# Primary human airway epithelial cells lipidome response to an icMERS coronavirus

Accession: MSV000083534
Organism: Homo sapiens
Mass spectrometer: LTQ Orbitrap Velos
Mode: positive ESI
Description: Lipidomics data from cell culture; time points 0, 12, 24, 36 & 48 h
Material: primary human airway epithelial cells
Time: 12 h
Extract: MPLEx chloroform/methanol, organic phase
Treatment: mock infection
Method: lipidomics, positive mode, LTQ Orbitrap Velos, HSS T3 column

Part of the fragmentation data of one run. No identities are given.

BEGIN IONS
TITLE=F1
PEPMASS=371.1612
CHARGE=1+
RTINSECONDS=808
129.0242 4
259.3225 9
268.2723 19
310.9417 4
314.1466 3
315.1683 100
329.1134 9
353.2402 18
354.3062 4
355.1050 27
END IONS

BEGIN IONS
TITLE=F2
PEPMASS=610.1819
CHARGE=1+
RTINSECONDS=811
149.0443 16
221.0836 25
239.0940 15
281.0500 11
285.0086 28
299.0607 21
355.0688 100
400.9835 9
415.0347 9
418.9938 8
END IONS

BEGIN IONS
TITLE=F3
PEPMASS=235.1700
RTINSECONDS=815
113.0378 36
138.1705 17
149.0576 15
165.1876 24
175.0733 20
178.1114 20
179.0732 17
189.1843 19
193.0953 18
217.1248 100
END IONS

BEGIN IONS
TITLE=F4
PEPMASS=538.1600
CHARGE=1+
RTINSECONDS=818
149.0444 78
167.0548 29
281.0501 52
283.0471 54
299.0607 81
300.0615 34
301.0580 100
346.9726 34
417.0332 73
478.8643 31
END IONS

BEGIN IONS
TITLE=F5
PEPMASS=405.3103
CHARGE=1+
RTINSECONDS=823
155.0950 3
169.1317 26
170.1014 100
170.8976 4
187.1777 5
331.3328 6
347.1874 3
349.3067 3
387.3156 22
388.2542 6
END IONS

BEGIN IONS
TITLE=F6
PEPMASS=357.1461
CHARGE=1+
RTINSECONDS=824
121.0041 19
219.1089 15
245.2191 18
255.2092 25
283.1155 20
297.1164 31
311.3333 13
321.1316 23
339.2200 100
340.1823 25
END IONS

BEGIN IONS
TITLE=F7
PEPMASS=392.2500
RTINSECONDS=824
170.1411 12
171.1444 5
207.1125 2
290.1814 5
306.1816 3
307.1841 10
308.1964 100
374.2426 54
392.2528 58
END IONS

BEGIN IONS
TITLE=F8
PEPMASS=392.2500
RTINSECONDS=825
170.1400 4
280.1617 3
290.1834 4
307.2429 3
308.2281 19
374.2741 100
374.8940 10
END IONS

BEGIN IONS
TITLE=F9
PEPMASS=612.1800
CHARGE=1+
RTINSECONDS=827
149.0443 21
221.0838 27
239.0941 20
285.0085 24
287.0060 22
299.0609 20
301.0574 17
355.0688 65
356.0692 41
357.0661 100
END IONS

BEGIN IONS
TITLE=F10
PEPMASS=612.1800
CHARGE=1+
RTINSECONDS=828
281.0797 5
355.0408 51
356.0969 34
357.0653 100
373.1381 7
499.4538 8
579.1072 6
593.5953 14
594.4999 10
595.4173 14
END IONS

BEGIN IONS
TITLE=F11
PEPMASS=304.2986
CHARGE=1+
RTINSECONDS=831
181.1186 20
220.1719 22
241.0656 18
244.0786 41
248.3050 38
258.2431 43
262.1595 17
269.2784 41
286.2639 100
287.1572 77
END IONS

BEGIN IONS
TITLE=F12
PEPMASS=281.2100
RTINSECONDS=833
96.9792 10
180.2010 8
181.2040 13
207.2060 14
221.0078 13
223.2209 12
224.2159 12
235.2555 16
245.2079 30
263.2676 100
END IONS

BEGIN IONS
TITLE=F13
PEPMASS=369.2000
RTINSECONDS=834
149.0033 17
184.2233 6
191.1152 9
247.1169 100
281.1119 4
295.1393 16
309.2632 10
313.1653 25
337.1584 30
351.2709 84
END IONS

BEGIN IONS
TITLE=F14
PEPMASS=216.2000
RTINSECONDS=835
112.0755 2
156.1012 5
174.1496 3
198.1847 100
END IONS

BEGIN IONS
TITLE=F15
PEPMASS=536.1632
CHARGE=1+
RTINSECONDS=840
149.0444 46
167.0549 18
221.0837 10
223.0628 10
281.0502 54
299.0607 100
341.0164 7
344.9755 21
359.0273 15
415.0352 42
END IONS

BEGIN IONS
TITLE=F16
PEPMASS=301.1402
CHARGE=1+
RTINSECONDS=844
138.1093 34
140.1344 48
149.1454 23
185.0623 24
218.2239 17
243.2294 22
245.2501 27
259.2403 25
283.1523 100
284.2402 16
END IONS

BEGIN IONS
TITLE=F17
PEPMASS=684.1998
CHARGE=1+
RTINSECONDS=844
149.0445 24
221.0837 30
225.0424 26
239.0943 17
285.0085 19
299.0605 20
341.0165 37
355.0693 56
359.0274 100
429.0879 35
END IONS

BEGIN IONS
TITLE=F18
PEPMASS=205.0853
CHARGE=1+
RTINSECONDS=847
121.1123 14
135.1479 26
144.0554 6
145.0696 12
149.0775 100
163.1575 38
164.0104 17
177.1924 9
187.1469 79
188.1177 20
END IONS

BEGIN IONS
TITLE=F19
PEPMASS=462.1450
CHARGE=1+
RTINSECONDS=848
140.1428 86
147.8663 16
149.0444 26
162.9997 16
220.1765 14
287.9371 14
296.9297 15
341.0121 24
359.0269 100
405.7318 17
END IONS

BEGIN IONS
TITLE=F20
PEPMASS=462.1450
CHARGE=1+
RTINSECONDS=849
349.3901 3
350.3062 2
402.0981 4
418.0783 2
419.2672 2
421.2160 4
427.3172 2
445.1852 100
END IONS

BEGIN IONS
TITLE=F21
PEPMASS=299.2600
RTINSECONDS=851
149.1639 22
195.1779 30
199.1748 28
225.1700 26
239.1631 64
243.1800 54
253.1744 37
257.2555 24
271.2968 62
281.3293 100
END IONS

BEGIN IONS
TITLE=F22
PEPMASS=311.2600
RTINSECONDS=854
123.1415 7
151.1506 6
165.1309 6
179.2184 4
237.2329 4
251.3023 4
255.2045 3
257.2734 5
269.1435 3
293.2665 100
END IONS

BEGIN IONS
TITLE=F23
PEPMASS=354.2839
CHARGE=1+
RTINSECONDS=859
103.0283 100
175.0558 72
234.0875 3
267.1025 3
294.0878 3
295.1127 3
336.2559 21
337.2420 48
END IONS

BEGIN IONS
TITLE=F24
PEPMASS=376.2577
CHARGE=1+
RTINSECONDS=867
269.1452 9
293.2892 43
302.1530 15
313.1505 11
316.1607 10
319.3275 10
334.1962 17
341.3000 27
358.1797 100
359.1764 43
END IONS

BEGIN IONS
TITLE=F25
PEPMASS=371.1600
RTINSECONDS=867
116.9676 1
149.0594 1
195.0355 10
268.2627 19
268.9485 1
310.9967 1
329.0066 1
371.1614 100
END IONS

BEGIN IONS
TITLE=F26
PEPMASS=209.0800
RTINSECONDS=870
97.0039 3
111.0814 8
125.0114 5
139.1156 9
149.0074 65
152.0999 5
153.0557 7
166.1684 3
167.0522 28
191.0712 100
END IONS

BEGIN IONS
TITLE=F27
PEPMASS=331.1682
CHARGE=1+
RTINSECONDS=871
149.1838 8
252.9931 12
261.1533 9
271.2802 22
272.3273 9
273.3099 8
295.1547 68
295.8913 7
313.2016 100
314.1956 19
END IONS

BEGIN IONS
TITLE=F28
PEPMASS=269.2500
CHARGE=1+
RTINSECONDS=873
109.0957 34
123.0980 30
127.0609 35
137.0748 20
151.1768 9
163.1782 10
177.2296 9
191.1739 12
233.2009 100
251.2146 50
END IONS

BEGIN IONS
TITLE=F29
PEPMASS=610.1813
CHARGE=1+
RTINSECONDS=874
149.0445 18
221.0838 27
239.0944 18
281.0503 13
285.0089 32
299.0609 23
355.0691 100
400.9836 9
415.0356 10
418.9944 8
END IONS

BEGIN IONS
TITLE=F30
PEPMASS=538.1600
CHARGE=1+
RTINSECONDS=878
149.0444 92
167.0550 35
281.0501 45
283.0473 52
299.0607 82
300.0616 37
301.0579 100
322.9140 35
346.9730 42
419.8510 72
END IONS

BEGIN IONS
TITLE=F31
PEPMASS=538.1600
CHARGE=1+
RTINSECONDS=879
281.0854 6
282.0564 5
283.0619 11
478.0331 4
478.9333 4
505.1275 36
505.8934 3
519.3628 3
521.1378 100
521.8501 5
END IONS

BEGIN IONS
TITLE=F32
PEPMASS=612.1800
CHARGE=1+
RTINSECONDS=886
149.0444 57
221.0835 63
239.0940 40
285.0087 100
286.0093 41
287.0060 79
299.0605 39
301.0582 34
355.0684 60
357.0662 99
END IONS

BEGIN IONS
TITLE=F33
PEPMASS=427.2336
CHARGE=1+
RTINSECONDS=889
128.9623 14
269.2104 100
287.2698 22
315.2504 19
367.2616 8
369.1688 7
381.2772 6
391.2455 6
409.2918 33
410.3437 21
END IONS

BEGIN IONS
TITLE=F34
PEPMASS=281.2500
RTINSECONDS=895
181.1166 7
206.1151 7
207.1081 22
221.2393 9
224.2782 9
225.2316 7
235.2819 8
245.1995 24
263.2406 100
264.2351 14
END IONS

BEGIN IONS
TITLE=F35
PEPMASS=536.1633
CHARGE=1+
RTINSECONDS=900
149.0445 50
167.0550 19
221.0840 10
223.0630 10
239.0944 7
281.0504 58
299.0609 100
344.9755 22
359.0276 16
415.0355 45
END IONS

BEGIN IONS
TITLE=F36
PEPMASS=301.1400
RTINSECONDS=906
140.1336 34
149.1838 15
173.1429 13
201.2392 10
240.2092 25
241.0194 11
245.2094 30
255.2382 12
259.1496 34
283.2026 100
END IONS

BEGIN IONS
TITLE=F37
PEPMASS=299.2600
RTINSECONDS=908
101.0956 8
105.0331 13
143.0104 15
149.0592 25
199.0726 100
215.1061 10
243.1361 9
257.1405 11
271.2035 8
282.2515 8
END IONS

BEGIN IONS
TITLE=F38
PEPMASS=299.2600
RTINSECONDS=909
199.1180 100
199.8181 7
201.1411 7
221.2637 10
225.1663 7
239.1822 28
243.2683 24
271.2749 13
281.2774 68
282.2779 73
END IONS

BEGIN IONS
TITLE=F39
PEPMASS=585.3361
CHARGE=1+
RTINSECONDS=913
210.2240 9
216.0884 61
298.1901 9
331.2859 6
371.2200 100
372.2424 9
453.3206 5
538.4305 11
567.4333 15
568.4049 6
END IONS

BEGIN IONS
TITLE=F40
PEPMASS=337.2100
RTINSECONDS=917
125.0899 4
151.1651 6
191.1882 9
209.2361 7
249.3021 5
277.2593 4
279.3039 5
281.2305 11
295.2701 4
319.3110 100
END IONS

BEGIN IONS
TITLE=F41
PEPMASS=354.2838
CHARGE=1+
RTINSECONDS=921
103.0343 100
175.0445 70
294.3392 4
296.1403 3
336.2662 20
337.1880 42
END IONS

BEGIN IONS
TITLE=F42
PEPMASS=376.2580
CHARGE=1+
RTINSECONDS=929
290.8250 6
292.1980 6
293.2025 26
313.1422 6
315.9999 7
317.2711 6
318.2679 7
341.2858 12
358.2421 100
359.2936 35
END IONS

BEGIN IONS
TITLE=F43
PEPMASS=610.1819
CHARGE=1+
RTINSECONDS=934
149.0445 16
221.0838 24
239.0942 17
281.0503 13
285.0087 31
299.0608 21
355.0689 100
400.9833 10
415.0352 9
418.9943 10
END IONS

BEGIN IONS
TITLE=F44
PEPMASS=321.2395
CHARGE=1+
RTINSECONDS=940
123.1574 12
137.1348 11
156.1647 12
195.1121 20
237.0838 12
261.0841 21
279.1920 14
285.3134 16
303.1463 100
304.0596 10
END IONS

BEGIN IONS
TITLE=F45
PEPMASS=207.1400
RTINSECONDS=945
124.1043 23
129.0247 100
137.1568 9
138.1436 10
147.0369 11
149.1083 24
150.1202 14
151.1045 11
179.1485 18
189.1488 82
END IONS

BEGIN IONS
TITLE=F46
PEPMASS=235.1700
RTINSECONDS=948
97.0683 19
138.0996 21
151.0721 46
161.1078 10
165.0080 60
178.2321 32
179.0895 39
193.1499 12
207.1227 14
217.1280 100
END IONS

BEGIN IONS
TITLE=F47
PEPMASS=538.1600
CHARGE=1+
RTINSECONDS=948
149.0445 75
281.0502 48
283.0472 47
299.0605 89
300.0610 37
301.0578 100
346.9725 30
417.0331 74
419.8506 48
478.8636 46
END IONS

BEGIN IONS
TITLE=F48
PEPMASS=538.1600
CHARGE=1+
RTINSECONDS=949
281.0595 8
281.9646 4
283.0121 11
478.7978 3
504.1266 2
505.1470 35
519.5755 2
521.0956 100
END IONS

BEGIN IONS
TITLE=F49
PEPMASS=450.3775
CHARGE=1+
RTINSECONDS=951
145.0188 12
217.1013 5
289.1287 20
361.3234 4
433.2670 100
433.9830 3
END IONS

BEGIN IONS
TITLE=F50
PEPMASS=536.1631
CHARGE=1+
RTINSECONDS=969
149.0445 46
167.0550 18
221.0838 10
223.0631 10
281.0503 55
299.0609 100
341.0166 7
344.9756 20
359.0274 15
415.0354 43
END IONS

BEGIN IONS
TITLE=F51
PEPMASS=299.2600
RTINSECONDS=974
199.1489 42
219.1462 12
220.0977 59
221.0860 100
225.2291 12
243.2117 11
253.1840 17
263.1605 18
281.2279 57
282.2546 48
END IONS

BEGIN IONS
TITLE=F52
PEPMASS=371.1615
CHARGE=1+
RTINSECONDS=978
147.1192 10
195.0189 21
259.1835 34
268.2678 36
311.0471 21
325.2065 26
328.9012 54
353.2538 95
354.2298 21
355.1073 100
END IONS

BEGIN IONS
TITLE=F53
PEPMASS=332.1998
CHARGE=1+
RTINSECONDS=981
106.1215 3
109.0476 4
119.0851 100
149.0586 5
157.8777 2
169.0856 4
178.9186 3
212.2365 28
262.8717 3
290.2470 15
END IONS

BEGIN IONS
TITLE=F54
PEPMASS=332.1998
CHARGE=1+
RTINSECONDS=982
119.0816 14
212.2301 23
246.9895 17
255.2021 23
271.9283 46
275.2805 15
290.3109 28
297.2166 28
314.3625 76
315.1536 100
END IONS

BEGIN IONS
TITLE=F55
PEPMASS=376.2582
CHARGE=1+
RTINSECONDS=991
157.0570 8
293.2893 33
302.2660 8
316.3647 15
320.2661 11
330.3006 12
341.3403 18
348.4318 10
358.3819 100
359.2099 49
END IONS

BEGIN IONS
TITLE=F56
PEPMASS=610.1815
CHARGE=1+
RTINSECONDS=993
149.0445 16
221.0838 26
239.0944 16
281.0503 13
285.0088 31
299.0609 22
355.0691 100
400.9832 8
415.0350 9
418.9940 9
END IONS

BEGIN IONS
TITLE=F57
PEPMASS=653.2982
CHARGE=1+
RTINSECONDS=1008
541.2321 20
579.3635 10
597.3046 100
598.2768 2
635.3449 5
END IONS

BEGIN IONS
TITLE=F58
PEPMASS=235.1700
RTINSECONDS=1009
117.9967 28
137.1499 15
151.0869 27
165.1824 40
175.1884 14
178.1952 52
179.1836 47
193.0878 37
207.2371 18
217.1591 100
END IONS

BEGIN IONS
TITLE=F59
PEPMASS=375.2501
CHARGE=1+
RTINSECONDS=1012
217.1062 5
259.1926 27
274.1862 69
291.2192 100
292.1885 8
301.2552 5
317.2538 20
318.2449 23
331.3149 5
357.3173 10
END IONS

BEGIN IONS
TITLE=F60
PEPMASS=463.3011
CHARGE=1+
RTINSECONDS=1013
318.1258 5
391.3663 5
404.2971 10
405.3798 25
406.3866 51
429.4044 5
446.1430 40
447.1432 100
447.7763 7
455.4737 7
END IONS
